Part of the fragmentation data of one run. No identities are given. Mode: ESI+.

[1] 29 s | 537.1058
275.0646:0.04
307.0129:1.00
430.9674:0.36

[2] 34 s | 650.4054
119.0855:0.11
203.1440:0.06
219.1737:1.00
236.1632:0.04
281.1376:0.03
415.2094:0.50
432.2322:0.07
650.4054:0.84

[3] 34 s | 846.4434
119.0860:0.13
135.0807:0.04
281.1386:0.09
415.2104:1.00
432.2371:0.41
846.4377:0.15

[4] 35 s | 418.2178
119.0501:0.12
119.0866:1.00
120.0896:0.73
121.0702:0.04
121.0902:0.27
136.0863:0.08
143.0823:0.04
191.1087:0.07
265.1154:0.05
345.1438:0.06
383.1455:0.25
383.1673:0.06
401.2063:0.29

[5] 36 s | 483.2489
69.0465:0.47
69.0574:0.06
119.0865:0.19
415.2227:1.00

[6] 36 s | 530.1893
295.1055:0.21
296.0894:0.16
314.0980:0.05
341.1123:1.00
416.2166:0.06

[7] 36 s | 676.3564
119.0857:0.08
135.0799:0.04
231.1144:0.05
262.0759:0.03
262.1590:1.00
262.1829:0.05
281.1383:0.04
415.2106:0.73
417.2105:0.04
432.2392:0.34
437.1955:0.17
438.1964:0.05
454.1636:0.04
556.1277:0.06
674.1729:0.03
676.3474:0.15

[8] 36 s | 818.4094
119.0838:0.15
135.0787:0.03
281.1369:0.05
387.1796:0.23
404.2073:0.13
415.2110:1.00
432.2379:0.51
437.1961:0.03
818.4102:0.20

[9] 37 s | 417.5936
91.0546:0.03
119.0857:1.00
120.0888:0.67
121.0919:0.21
135.0799:0.06
136.0832:0.04

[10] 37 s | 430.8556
119.0845:0.27
119.0917:0.54
135.0775:0.95
263.1245:0.53
279.1227:0.55
413.1998:0.67
415.2040:1.00

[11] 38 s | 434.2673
107.0857:0.04
119.0856:0.44
120.0890:0.29
121.0925:0.08
135.0802:0.18
136.0837:0.11
137.0865:0.05
282.1396:0.05
283.1451:0.07
416.2143:0.03
417.2180:1.00

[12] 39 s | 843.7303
119.0863:0.09
286.1397:0.13
411.2985:0.06
415.2113:0.69
416.2091:0.40
416.2302:0.04
417.2115:0.08
428.2729:0.26
429.2352:0.19
429.2678:0.11
429.2997:0.30
432.2267:0.04
432.2371:0.18
433.1497:0.04
433.2270:0.11
433.2490:0.16
437.1961:0.43
453.1669:1.00
783.3989:0.09

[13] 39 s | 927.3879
453.1552:0.05
513.1800:1.00
867.3682:0.17
927.3858:0.30

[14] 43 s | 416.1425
91.0548:0.03
119.0860:1.00
120.0892:0.50
135.0802:0.08
136.0839:0.04

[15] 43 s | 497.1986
119.0843:0.12
119.0915:0.05
135.0793:0.18
143.0218:0.04
151.0244:0.03
181.0303:0.08
229.0566:0.39
256.9697:0.08
316.9854:0.03
332.9232:0.06
363.1208:0.05
363.1349:0.14
437.1905:0.88
480.1533:0.09
497.2025:1.00

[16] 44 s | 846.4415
119.0863:0.12
135.0810:0.04
281.1393:0.10
415.2117:1.00
432.2384:0.40
846.4426:0.12

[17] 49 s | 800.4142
119.0855:0.12
281.1368:0.05
313.1204:0.10
369.1829:0.42
386.2108:0.19
415.2117:1.00
432.2392:0.31
800.4111:0.15

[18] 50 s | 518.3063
104.0727:0.04
119.0854:0.45
133.0657:0.04
135.0807:0.15
165.0745:0.03
281.1414:0.10
295.1138:0.04
297.1352:0.03
415.2125:1.00
477.1357:0.05
501.2860:0.52
518.3102:0.32

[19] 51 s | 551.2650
59.0638:0.14
137.0737:0.08
222.9640:0.03
453.1660:0.01
472.1320:0.04
479.3351:0.01
490.1359:0.04
491.1503:0.09
509.1675:0.01
513.1851:0.07
515.1786:0.04
515.3788:0.03
534.1996:0.01
551.2626:1.00

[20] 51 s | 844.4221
119.0861:0.09
133.0652:0.04
263.1275:0.07
279.1235:0.20
281.1376:0.08
395.1853:0.04
413.1966:0.68
415.2112:1.00
430.2237:0.18
432.2393:0.29
844.4296:0.18

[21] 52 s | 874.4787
119.0851:0.07
281.1408:0.05
415.2124:0.42
443.2445:0.17
460.2690:1.00
874.4661:0.13

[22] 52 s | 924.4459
395.0976:0.04
415.2064:0.05
433.1584:0.03
451.1635:0.33
493.2109:1.00
510.2357:0.36

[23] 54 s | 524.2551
331.1303:0.17
377.0909:0.07
387.1942:0.10
395.1022:0.22
433.1558:0.10
451.1647:1.00
507.2239:0.05
524.2543:0.07

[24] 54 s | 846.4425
119.0859:0.10
281.1382:0.07
415.2120:1.00
432.2393:0.30
846.4427:0.11

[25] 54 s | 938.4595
395.1041:0.06
415.2148:0.09
416.2167:0.04
451.1645:1.00
507.2254:0.12
524.2546:0.39
938.4547:0.13

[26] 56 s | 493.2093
59.0650:0.05
89.1140:0.05
175.0130:0.10
184.0773:0.07
275.0671:0.05
313.1134:0.08
331.1176:0.05
331.1400:0.31
339.0422:0.21
377.0868:0.19
387.1844:0.12
387.1953:0.15
395.0976:0.34
433.1546:0.22
451.1671:1.00
475.2775:0.05
475.3098:0.15
476.2241:0.03

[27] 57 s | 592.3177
57.0723:0.02
88.1120:0.15
177.1077:0.01
184.0732:0.03
449.1447:0.03
465.1706:0.05
495.3930:0.01
503.3137:0.03
519.1891:0.03
575.2668:0.03
592.3117:1.00

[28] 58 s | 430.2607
88.1129:0.21
111.0491:0.05
119.0871:0.11
129.0547:0.05
133.0640:1.00
135.0819:0.03
251.1287:0.20
263.1290:0.09
279.1244:0.59
395.1809:0.06
412.2253:0.05
413.1953:0.76
430.2646:0.24

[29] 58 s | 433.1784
107.0869:0.11
119.0858:0.77
120.0889:0.22
133.0638:0.14
134.0691:0.09
135.0806:0.26
136.0826:0.06
281.1342:0.22
281.1537:0.03
282.1428:0.19
398.2131:0.05
415.2068:0.28
416.2158:1.00
433.1730:0.37

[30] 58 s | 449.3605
133.0659:0.07
227.0490:0.06
243.8667:0.05
260.9889:0.08
337.0299:0.29
393.0868:1.00
431.3587:0.09
431.3675:0.05

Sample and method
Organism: Homo sapiens
Study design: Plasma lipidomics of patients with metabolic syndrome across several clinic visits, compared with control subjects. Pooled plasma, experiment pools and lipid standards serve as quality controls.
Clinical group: metabolic syndrome
Time: visit 1
Material: plasma
Data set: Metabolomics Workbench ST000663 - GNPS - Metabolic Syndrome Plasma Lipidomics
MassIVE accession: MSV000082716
